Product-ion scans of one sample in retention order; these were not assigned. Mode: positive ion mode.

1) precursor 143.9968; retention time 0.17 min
<peaks>
84.9598 (1000)
97.0076 (105)
102.9702 (266)
120.0235 (298)
120.9807 (106)
122.0192 (375)
</peaks>

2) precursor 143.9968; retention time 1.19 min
<peaks>
84.9598 (1000)
97.0076 (118)
102.9703 (248)
120.0236 (309)
120.9810 (111)
122.0192 (387)
</peaks>

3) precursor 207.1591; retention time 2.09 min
<peaks>
84.9598 (1000)
102.9703 (219)
120.9808 (88)
125.9862 (128)
143.9967 (349)
148.0870 (44)
165.1136 (128)
166.0973 (46)
</peaks>

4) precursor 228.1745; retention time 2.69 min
<peaks>
141.0671 (69)
228.1745 (1000)
</peaks>

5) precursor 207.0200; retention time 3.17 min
<peaks>
115.9640 (1000)
116.9720 (60)
133.9746 (382)
156.9903 (79)
165.9908 (88)
184.0017 (140)
</peaks>

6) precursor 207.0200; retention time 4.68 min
<peaks>
115.9640 (1000)
116.9722 (58)
133.9745 (442)
156.9905 (53)
165.9908 (72)
184.0013 (120)
</peaks>

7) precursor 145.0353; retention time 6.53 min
<peaks>
62.9295 (79)
84.9599 (117)
97.0075 (97)
121.9662 (322)
122.0192 (1000)
</peaks>

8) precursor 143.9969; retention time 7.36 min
<peaks>
84.9598 (1000)
97.0077 (131)
102.9703 (223)
120.0237 (337)
120.9809 (125)
122.0193 (403)
</peaks>

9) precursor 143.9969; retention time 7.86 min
<peaks>
84.9598 (1000)
97.0077 (114)
102.9703 (225)
120.0235 (306)
120.9808 (119)
122.0192 (369)
</peaks>

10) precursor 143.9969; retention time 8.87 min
<peaks>
84.9598 (1000)
97.0077 (130)
102.9703 (217)
120.0236 (331)
120.9807 (115)
122.0192 (356)
</peaks>

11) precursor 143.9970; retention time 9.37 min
<peaks>
84.9598 (1000)
97.0077 (123)
102.9703 (191)
120.0237 (368)
120.9808 (109)
122.0193 (380)
</peaks>

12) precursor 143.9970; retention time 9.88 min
<peaks>
84.9598 (1000)
97.0076 (198)
102.9704 (259)
120.0236 (571)
120.9805 (97)
121.9661 (69)
122.0193 (785)
</peaks>

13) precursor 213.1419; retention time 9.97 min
<peaks>
82.9510 (48)
88.0758 (215)
90.9033 (57)
129.0478 (215)
131.9299 (302)
145.0430 (375)
149.9404 (1000)
173.0004 (81)
195.1312 (94)
197.1107 (91)
213.1416 (928)
</peaks>

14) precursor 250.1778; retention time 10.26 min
<peaks>
56.8964 (63)
76.9938 (59)
250.1776 (1000)
</peaks>

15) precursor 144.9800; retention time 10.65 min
<peaks>
62.9295 (204)
103.9556 (103)
121.9662 (1000)
144.9822 (45)
</peaks>

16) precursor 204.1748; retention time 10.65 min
<peaks>
72.9373 (85)
113.9637 (1000)
131.9742 (504)
154.9900 (95)
187.1483 (41)
204.1746 (239)
</peaks>

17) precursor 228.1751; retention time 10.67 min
<peaks>
66.9833 (46)
88.8987 (46)
158.0083 (52)
161.9250 (47)
228.1755 (1000)
</peaks>

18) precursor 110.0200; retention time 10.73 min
<peaks>
67.0545 (65)
77.9984 (59)
87.0042 (1000)
96.0095 (78)
</peaks>

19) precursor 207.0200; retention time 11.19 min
<peaks>
115.9641 (1000)
133.9746 (361)
156.9909 (65)
165.9909 (53)
184.0016 (104)
</peaks>

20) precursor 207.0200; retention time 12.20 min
<peaks>
115.9640 (1000)
116.9722 (64)
133.9745 (365)
165.9910 (57)
184.0014 (109)
</peaks>

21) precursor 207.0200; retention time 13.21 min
<peaks>
115.9641 (1000)
116.9722 (54)
133.9746 (377)
156.9908 (52)
165.9910 (63)
184.0013 (113)
</peaks>

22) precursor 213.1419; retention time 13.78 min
<peaks>
90.9032 (75)
129.0478 (260)
131.0273 (52)
131.9297 (304)
145.0429 (314)
149.9405 (928)
167.9510 (62)
172.0872 (64)
172.9564 (85)
179.0999 (58)
195.1311 (217)
197.1105 (94)
213.1418 (1000)
</peaks>

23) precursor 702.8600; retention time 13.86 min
<peaks>
90.9766 (539)
158.9641 (637)
226.9515 (1000)
362.9256 (51)
</peaks>

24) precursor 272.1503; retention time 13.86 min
<peaks>
58.0654 (40)
66.0343 (43)
90.9768 (97)
107.0604 (147)
123.0919 (36)
124.0870 (576)
125.0905 (46)
148.0869 (818)
149.0710 (58)
149.0906 (57)
150.1027 (45)
172.0865 (57)
189.1135 (398)
190.0972 (43)
213.1134 (151)
230.1403 (818)
231.1226 (260)
254.1399 (119)
254.2472 (108)
272.1475 (1000)
</peaks>

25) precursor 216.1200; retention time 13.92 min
<peaks>
80.9481 (43)
133.9295 (359)
151.9397 (1000)
152.9396 (41)
169.9508 (109)
174.9560 (98)
</peaks>

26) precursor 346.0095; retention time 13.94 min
<peaks>
70.0655 (101)
71.9298 (52)
72.9373 (77)
90.9479 (52)
91.0255 (41)
91.9114 (49)
95.1181 (40)
108.9582 (68)
112.0995 (1000)
114.9350 (41)
116.9503 (54)
204.9412 (49)
211.8217 (48)
302.0184 (262)
</peaks>

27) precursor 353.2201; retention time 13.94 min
<peaks>
80.9479 (68)
124.0869 (229)
148.0872 (167)
230.1399 (1000)
231.1425 (63)
</peaks>

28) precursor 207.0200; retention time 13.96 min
<peaks>
115.9640 (1000)
116.9723 (52)
133.9745 (374)
156.9906 (40)
165.9909 (62)
184.0014 (102)
</peaks>

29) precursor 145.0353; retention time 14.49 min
<peaks>
62.9294 (102)
84.9598 (101)
97.0077 (108)
103.9556 (46)
121.9661 (526)
122.0192 (1000)
</peaks>

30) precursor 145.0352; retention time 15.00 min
<peaks>
84.9598 (207)
97.0075 (104)
102.9703 (43)
121.9660 (58)
122.0192 (1000)
</peaks>

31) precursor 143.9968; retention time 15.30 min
<peaks>
84.9598 (1000)
97.0077 (126)
102.9481 (41)
102.9703 (258)
120.0236 (282)
120.9808 (124)
122.0192 (341)
</peaks>

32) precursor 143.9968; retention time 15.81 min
<peaks>
84.9598 (1000)
97.0077 (115)
102.9702 (232)
120.0236 (302)
120.9808 (135)
122.0192 (327)
</peaks>

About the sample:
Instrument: Q Exactive
Study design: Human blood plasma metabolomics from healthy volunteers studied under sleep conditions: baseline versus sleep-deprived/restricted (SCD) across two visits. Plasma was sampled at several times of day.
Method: C18 positive mode Q Exactive
Run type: blank
Data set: ONR Primary - Human-Plasma
MassIVE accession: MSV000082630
